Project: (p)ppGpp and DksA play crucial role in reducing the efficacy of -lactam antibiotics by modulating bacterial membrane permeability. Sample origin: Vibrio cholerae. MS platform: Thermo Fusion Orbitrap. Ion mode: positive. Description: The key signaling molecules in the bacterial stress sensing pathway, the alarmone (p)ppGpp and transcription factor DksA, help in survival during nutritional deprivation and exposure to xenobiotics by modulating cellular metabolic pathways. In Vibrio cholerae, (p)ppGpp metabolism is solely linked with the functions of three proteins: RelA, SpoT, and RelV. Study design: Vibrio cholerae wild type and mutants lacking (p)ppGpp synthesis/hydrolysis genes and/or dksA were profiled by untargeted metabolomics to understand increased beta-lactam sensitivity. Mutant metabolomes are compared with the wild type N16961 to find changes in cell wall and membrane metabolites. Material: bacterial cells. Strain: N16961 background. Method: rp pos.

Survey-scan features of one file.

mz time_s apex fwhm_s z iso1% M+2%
113.964 75 6.1e3 27 - - -
138.055 75 4.6e3 30 - - -
176.055 77 1.8e4 12 - - -
198.037 77 1.5e4 21 - - -
306.300 77 1.5e4 28 - - -
267.132 77 1.2e4 11 - - -
219.134 77 7.3e3 9 - - -
271.090 77 7.1e3 14 - - -
247.227 77 6.9e3 34 - - -
278.233 77 5.9e3 7 - - -
125.038 79 2.0e4 34 - - -
203.179 81 9.4e3 482 - - -
96.044 81 7.4e3 9 - - -
398.290 81 7.4e3 7 - - -
191.179 81 5.5e3 32 - - -
194.162 81 4.7e3 11 - - -
223.160 81 4.4e3 9 - - -
124.022 82 1.7e4 7 - - -
177.007 82 5.4e3 16 - - -
207.159 82 4.7e3 11 - - -
330.073 84 3.9e4 14 - - -
310.087 84 2.8e4 14 - - -
168.065 84 2.5e4 14 - - -
148.043 84 1.2e4 9 - - -
236.077 84 6.1e3 9 - - -
139.039 84 4.8e3 14 - - -
131.034 86 3.3e4 9 - - -
104.053 86 3.3e4 9 - - -
680.110 86 2.5e4 18 - - -
251.070 86 1.8e4 11 - - -
702.092 86 6.2e3 12 - - -
309.089 86 5.8e3 11 - - -
297.279 86 4.5e3 16 - - -
232.997 88 1.2e4 9 - - -
276.108 88 6.4e3 35 - - -
520.139 88 6.1e3 32 - - -
303.166 88 5.9e3 11 - - -
211.133 88 5.7e3 14 - - -
105.935 88 5.0e3 16 - - -
158.045 89 6.5e3 18 - - -
143.082 89 5.5e3 27 - - -
131.107 89 5.4e3 37 - - -
256.160 89 4.4e3 14 - - -
220.082 91 3.0e4 14 - - -
130.965 91 2.7e4 51 - - -
199.108 91 9.6e3 18 - - -
165.127 91 6.8e3 27 - - -
259.227 91 6.2e3 73 - - -
240.108 93 2.2e4 7 - - -
141.091 93 1.6e4 11 - - -
159.113 93 1.1e4 57 - - -
184.058 93 5.4e3 18 - - -
140.032 93 5.3e3 18 - - -
250.201 93 4.9e3 66 - - -
93.055 93 4.9e3 16 - - -
205.071 95 2.7e4 11 - - -
187.060 95 1.8e4 9 - - -
299.295 95 1.2e4 163 - - -
107.049 95 1.1e4 14 - - -
307.034 95 9.4e3 7 - - -
228.098 95 5.8e3 16 - - -
210.061 97 3.6e4 16 - - -
381.102 97 2.2e4 9 - - -
224.078 97 2.1e4 18 - - -
193.034 97 1.1e4 14 - - -
225.185 97 6.7e3 53 - - -
153.055 97 5.3e3 43 - - -
272.267 97 5.1e3 32 - - -
299.126 97 5.0e3 14 - - -
464.130 97 4.4e3 30 - - -
205.118 98 1.4e4 12 - - -
433.279 98 1.3e4 11 - - -
296.064 98 1.0e4 9 - - -
187.169 98 6.1e3 67 - - -
90.063 98 6.1e3 34 - - -
409.019 98 5.0e3 7 - - -
138.043 100 3.9e4 11 - - -
175.002 100 3.5e4 11 - - -
129.018 100 2.6e4 12 - - -
276.987 100 2.3e4 12 - - -
147.029 100 1.7e4 12 - - -
175.024 100 1.7e4 12 - - -
351.055 100 1.4e4 9 - - -
298.115 100 1.3e4 11 - - -
182.104 100 1.1e4 11 - - -
292.959 100 1.0e4 9 - - -
262.998 100 9.9e3 12 - - -
274.081 100 9.4e3 7 - - -
250.130 100 8.8e3 7 - - -
157.013 100 8.4e3 11 - - -
139.003 100 8.3e3 12 - - -
261.009 100 5.0e3 9 - - -
230.990 100 4.8e3 9 - - -
216.171 102 1.7e4 19 - - -
291.951 102 1.4e4 14 - - -
224.114 102 1.1e4 11 - - -
419.263 102 7.4e3 7 - - -
189.992 102 4.4e3 23 - - -
236.998 104 1.0e4 12 - - -
193.122 104 7.3e3 62 - - -
197.116 104 6.1e3 41 - - -
245.077 104 5.6e3 11 - - -
143.034 104 5.4e3 32 - - -
83.049 104 4.3e3 28 - - -
247.129 105 2.7e4 12 - - -
180.088 105 1.4e4 14 - - -
110.105 105 8.8e3 257 - - -
166.094 105 5.8e3 37 - - -
297.279 105 4.9e3 28 - - -
100.112 105 4.7e3 23 - - -
284.267 107 1.1e4 348 - - -
163.061 107 1.0e4 28 - - -
275.135 107 9.7e3 14 - - -
173.154 107 9.5e3 182 - - -
239.095 107 9.1e3 191 - - -
320.145 107 7.1e3 9 - - -
207.159 107 6.6e3 55 - - -
187.108 107 6.4e3 16 - - -
158.081 107 6.2e3 80 - - -
373.081 107 5.6e3 44 - - -
237.184 107 5.6e3 23 - - -
176.971 107 5.2e3 25 - - -
117.102 107 5.0e3 11 - - -
203.143 107 4.6e3 16 - - -
207.211 107 4.4e3 14 - - -
189.112 107 4.0e3 18 - - -
130.965 109 2.7e4 12 - - -
167.055 109 1.6e4 145 - - -
163.112 109 1.2e4 232 - - -
344.091 109 8.0e3 9 - - -
161.981 109 5.6e3 32 - - -
136.105 109 5.4e3 46 - - -
174.076 109 5.0e3 19 - - -
430.089 109 4.9e3 48 - - -
327.008 109 3.5e3 14 - - -
246.145 111 1.7e4 12 - - -
169.159 111 1.5e4 339 - - -
141.091 111 1.3e4 18 - - -
155.082 111 1.0e4 11 - - -
166.072 111 7.9e3 7 - - -
173.080 111 5.4e3 19 - - -
161.117 111 5.0e3 41 - - -
200.972 111 4.4e3 19 - - -
290.135 112 2.1e4 12 - - -
255.081 112 1.3e4 14 - - -
246.117 112 8.6e3 16 - - -
158.003 112 5.0e3 23 - - -
313.274 112 4.3e3 16 - - -
121.017 112 3.9e3 21 - - -
374.103 114 9.4e3 78 - - -
151.009 114 5.9e3 78 - - -
140.032 114 5.4e3 23 - - -
468.102 114 5.2e3 23 - - -
217.216 116 4.4e4 168 - - -
193.029 116 8.8e3 46 - - -
208.178 116 6.4e3 67 - - -
286.282 116 6.1e3 87 - - -
257.211 116 5.1e3 16 - - -
509.155 116 4.9e3 16 - - -
194.147 116 4.8e3 34 - - -
251.201 116 4.7e3 11 - - -
277.180 118 2.6e4 388 - - -
266.042 118 2.6e4 9 - - -
171.174 118 1.4e4 183 - - -
455.407 118 6.9e3 19 - - -
301.059 118 6.1e3 39 - - -
158.126 118 5.9e3 18 - - -
119.070 118 5.4e3 18 - - -
179.180 118 5.2e3 30 - - -
81.053 118 4.3e3 14 - - -
113.096 120 3.6e4 229 - - -
135.081 120 2.5e4 241 - - -
106.992 120 1.3e4 121 - - -
233.113 120 1.1e4 12 - - -
213.221 120 8.9e3 122 - - -
225.043 120 8.1e3 110 - - -
193.122 120 7.1e3 9 - - -
107.951 120 6.5e3 115 - - -
310.207 120 6.4e3 60 - - -
307.190 120 6.0e3 87 - - -
285.243 120 5.4e3 12 - - -
245.949 120 4.8e3 16 - - -
161.133 120 4.0e3 12 - - -
158.154 121 2.2e4 14 - - -
183.102 121 1.0e4 14 - - -
259.104 123 1.0e4 11 - - -
221.084 123 9.1e3 103 - - -
223.160 123 6.8e3 34 - - -
194.162 123 5.9e3 18 - - -
449.121 123 5.9e3 51 - - -
428.382 123 4.8e3 16 - - -
280.097 123 4.7e3 30 - - -
75.081 125 1.8e4 133 - - -
277.249 125 1.1e4 149 - - -
170.081 125 1.1e4 11 - - -
108.081 125 9.9e3 221 - - -
81.045 125 5.4e3 64 - - -
241.954 125 5.3e3 11 - - -
139.050 127 3.8e4 11 - - -
121.040 127 1.2e4 9 - - -
77.060 127 1.1e4 135 - - -
253.253 127 8.4e3 191 - - -
305.269 127 7.2e3 66 - - -
201.185 127 7.1e3 113 - - -
299.126 127 6.5e3 83 - - -
129.066 127 6.4e3 128 - - -
205.195 128 2.3e4 410 - - -
71.049 128 1.1e4 280 - - -
190.071 128 7.8e3 9 - - -
193.122 128 7.1e3 12 - - -
212.053 128 6.6e3 9 - - -
373.190 128 6.2e3 9 - - -
241.180 128 6.1e3 83 - - -
139.139 128 5.6e3 129 - - -
143.997 128 5.5e3 43 - - -
270.251 128 4.4e3 50 - - -
161.117 128 4.3e3 18 - - -
202.986 130 4.2e4 11 - - -
141.016 130 3.7e4 11 - - -
218.959 130 3.0e4 9 - - -
115.039 130 2.0e4 9 - - -
279.029 130 1.8e4 7 - - -
278.573 130 1.7e4 9 - - -
249.977 130 1.7e4 9 - - -
162.998 130 1.6e4 7 - - -
187.009 130 1.6e4 9 - - -
207.008 130 1.6e4 7 - - -
141.091 130 1.3e4 14 - - -
220.997 130 1.3e4 7 - - -
221.024 130 1.3e4 7 - - -
286.090 130 9.9e3 7 - - -
281.248 130 9.1e3 360 - - -
119.034 130 7.0e3 7 - - -
205.019 130 6.9e3 7 - - -
300.061 130 6.6e3 152 - - -
278.183 130 6.2e3 55 - - -
105.003 132 2.5e4 140 - - -
217.118 132 2.2e4 16 - - -
174.991 132 1.3e4 9 - - -
179.106 132 6.3e3 12 - - -
241.253 132 6.3e3 28 - - -
228.030 132 5.8e3 9 - - -
373.081 132 5.3e3 14 - - -
128.107 132 5.2e3 57 - - -
93.055 132 5.1e3 57 - - -
112.084 132 3.8e3 23 - - -
85.065 134 2.3e4 223 - - -
375.102 134 6.3e3 51 - - -
264.108 134 5.4e3 7 - - -
442.301 134 5.2e3 25 - - -
142.167 134 5.2e3 46 - - -
141.055 134 4.9e3 46 - - -
390.111 136 2.0e4 172 - - -
463.146 136 1.7e4 358 - - -
119.086 136 1.7e4 163 - - -
375.095 136 1.6e4 177 - - -
188.116 136 1.4e4 12 - - -
189.992 136 6.6e3 78 - - -
83.049 136 5.1e3 27 - - -
258.109 136 4.7e3 9 - - -
278.233 136 4.7e3 27 - - -
313.214 136 3.6e3 16 - - -
120.981 137 2.6e4 170 - - -
132.998 137 1.3e4 145 - - -
99.044 137 1.3e4 225 - - -
146.974 137 9.0e3 220 - - -
161.970 137 8.7e3 207 - - -
203.184 137 7.5e3 12 - - -
297.279 137 5.8e3 35 - - -
256.160 137 4.4e3 51 - - -
141.164 139 3.8e4 168 - - -
224.067 139 1.7e4 190 - - -
151.075 139 1.5e4 205 - - -
159.969 139 1.5e4 168 - - -
255.268 139 1.4e4 177 - - -
167.972 139 1.1e4 149 - - -
86.105 139 7.3e3 108 - - -
105.935 139 7.1e3 96 - - -
316.133 139 6.4e3 50 - - -
239.149 139 5.9e3 131 - - -
520.139 139 5.5e3 55 - - -
218.183 139 4.2e3 18 - - -
165.091 141 4.2e4 149 - - -
141.091 141 1.7e4 23 - - -
348.070 141 9.5e3 25 - - -
211.206 141 7.6e3 280 - - -
139.039 141 5.4e3 92 - - -
251.237 141 4.5e3 20 - - -
193.122 143 8.1e3 18 - - -
203.128 143 4.6e3 11 - - -
343.994 144 4.1e4 14 - - -
334.973 144 1.8e4 14 - - -
578.035 144 1.2e4 11 - - -
569.087 144 9.5e3 9 - - -
533.111 144 9.2e3 9 - - -
183.101 144 8.8e3 14 - - -
383.034 144 8.0e3 12 - - -
131.951 144 6.3e3 138 - - -
133.050 144 6.1e3 14 - - -
347.040 144 5.6e3 9 - - -
345.002 146 3.6e4 14 - - -
130.965 146 2.7e4 35 - - -
283.033 146 2.2e4 11 - - -
579.043 146 1.6e4 12 - - -
325.017 146 1.5e4 14 - - -
542.058 146 1.3e4 11 - - -
609.093 146 8.8e3 23 - - -
173.081 146 6.4e3 27 - - -
207.211 146 5.5e3 96 - - -
313.052 148 2.6e4 14 - - -
513.104 148 1.8e4 11 - - -
315.040 148 1.6e4 12 - - -
146.938 148 1.5e4 122 - - -
573.099 148 1.3e4 11 - - -
139.148 148 1.0e4 451 - - -
265.253 148 9.8e3 456 - - -
361.046 148 8.0e3 12 - - -
90.063 148 5.5e3 58 - - -
100.084 150 8.8e3 71 - - -
153.055 150 5.8e3 28 - - -
107.001 150 4.8e3 28 - - -
336.970 150 4.7e3 11 - - -
96.089 150 4.7e3 28 - - -
155.134 150 3.8e3 16 - - -
269.161 151 1.9e4 9 - - -
152.997 151 1.6e4 112 - - -
189.123 151 1.0e4 7 - - -
392.288 151 6.3e3 94 - - -
176.971 151 5.9e3 87 - - -
225.060 153 2.7e4 184 - - -
164.948 153 2.0e4 131 - - -
93.070 153 1.2e4 255 - - -
79.054 153 1.1e4 262 - - -
298.086 153 1.1e4 129 - - -
357.067 153 9.4e3 74 - - -
237.185 153 6.3e3 58 - - -
175.148 153 5.4e3 35 - - -
112.084 153 5.3e3 46 - - -
100.112 153 5.0e3 37 - - -
93.013 153 4.8e3 14 - - -
116.947 153 4.7e3 16 - - -
177.127 153 3.9e3 27 - - -
431.068 155 6.5e3 133 - - -
307.190 155 6.2e3 37 - - -
270.251 155 5.9e3 37 - - -
362.985 155 4.8e3 9 - - -
267.232 155 4.8e3 11 - - -
189.112 155 4.7e3 46 - - -
136.120 155 4.0e3 11 - - -
177.956 157 4.6e4 165 - - -
134.987 157 1.9e4 119 - - -
163.940 157 1.7e4 106 - - -
391.109 157 1.5e4 186 - - -
256.235 157 1.1e4 172 - - -
218.220 157 9.0e3 112 - - -
131.107 157 7.0e3 112 - - -
247.227 157 6.9e3 74 - - -
172.141 157 5.9e3 103 - - -
211.133 157 5.8e3 83 - - -
278.183 157 5.1e3 34 - - -
95.060 157 4.8e3 16 - - -
206.198 157 4.5e3 20 - - -
141.014 157 4.4e3 16 - - -
181.071 157 4.0e3 12 - - -
285.279 159 2.4e4 133 - - -
90.948 159 1.6e4 129 - - -
125.003 159 1.1e4 73 - - -
126.055 159 1.1e4 246 - - -
258.251 159 7.6e3 152 - - -
369.352 159 7.5e3 154 - - -
155.070 159 7.2e3 177 - - -
243.232 159 6.5e3 128 - - -
100.039 159 6.4e3 145 - - -
193.122 159 6.0e3 9 - - -
223.096 159 5.0e3 23 - - -
214.188 159 4.0e3 18 - - -
75.044 160 3.7e4 191 - - -
299.079 160 2.1e4 168 - - -
199.206 160 1.6e4 248 - - -
86.993 160 1.5e4 133 - - -
227.237 160 1.4e4 183 - - -
163.018 160 1.3e4 186 - - -
183.102 160 1.2e4 27 - - -
125.133 160 9.0e3 225 - - -
290.135 160 6.7e3 9 - - -
213.923 160 5.9e3 37 - - -
306.243 160 5.4e3 14 - - -
241.954 160 5.1e3 18 - - -
431.086 160 5.0e3 14 - - -
142.131 160 4.9e3 14 - - -
115.050 160 4.8e3 12 - - -
142.167 160 4.7e3 41 - - -
272.266 160 4.3e3 9 - - -
145.122 162 2.7e4 154 - - -
141.091 162 1.6e4 23 - - -
535.188 162 1.1e4 20 - - -
184.969 162 9.1e3 97 - - -
113.964 162 6.3e3 117 - - -
152.969 162 5.2e3 23 - - -
194.162 162 4.8e3 37 - - -
